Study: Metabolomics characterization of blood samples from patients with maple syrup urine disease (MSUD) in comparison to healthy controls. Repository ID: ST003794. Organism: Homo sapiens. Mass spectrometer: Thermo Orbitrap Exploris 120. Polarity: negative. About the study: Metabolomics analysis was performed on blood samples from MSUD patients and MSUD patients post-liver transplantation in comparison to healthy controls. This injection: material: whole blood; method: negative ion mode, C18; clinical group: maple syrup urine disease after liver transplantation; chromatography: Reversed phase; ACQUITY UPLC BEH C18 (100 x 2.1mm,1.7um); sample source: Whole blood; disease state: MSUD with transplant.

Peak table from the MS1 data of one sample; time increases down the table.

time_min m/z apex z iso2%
2.56 901.528 2.8e5 - -
2.56 327.254 2.4e5 - -
2.56 862.545 1.8e5 - -
2.56 870.513 1.7e5 - -
2.56 627.539 1.6e5 1 -
2.56 715.567 1.5e5 - -
2.56 554.370 1.4e5 - -
2.56 659.547 1.2e5 - -
2.56 591.387 9.7e4 - -
2.56 693.455 9.6e4 - -
2.56 85.171 7.4e4 - -
2.56 949.529 4.0e5 - -
2.56 784.477 3.8e5 - -
2.56 811.496 2.1e5 - -
2.56 375.274 2.0e5 - -
2.56 872.529 1.6e5 - -
2.56 293.176 1.5e5 - -
2.56 624.388 1.3e5 - -
2.56 650.404 1.1e5 - -
2.56 873.698 1.0e5 - -
2.56 775.597 9.5e4 - -
2.57 491.374 4.8e5 1 -
2.57 389.291 4.7e5 1 -
2.57 450.299 3.7e5 1 -
2.57 768.546 3.2e5 - -
2.57 891.507 2.3e5 - -
2.57 745.466 1.8e5 - -
2.57 611.526 1.7e5 1 -
2.57 712.441 1.7e5 - -
2.57 364.255 1.6e5 - -
2.57 585.510 1.5e5 - -
2.57 548.336 1.4e5 - -
2.57 413.364 1.3e5 - -
2.57 507.329 1.3e5 - -
2.57 556.386 1.2e5 - -
2.57 65.942 1.1e5 - -
2.57 829.507 4.8e5 - -
2.57 545.422 1.8e5 - -
2.57 888.488 1.5e5 - -
2.57 488.360 1.5e5 - -
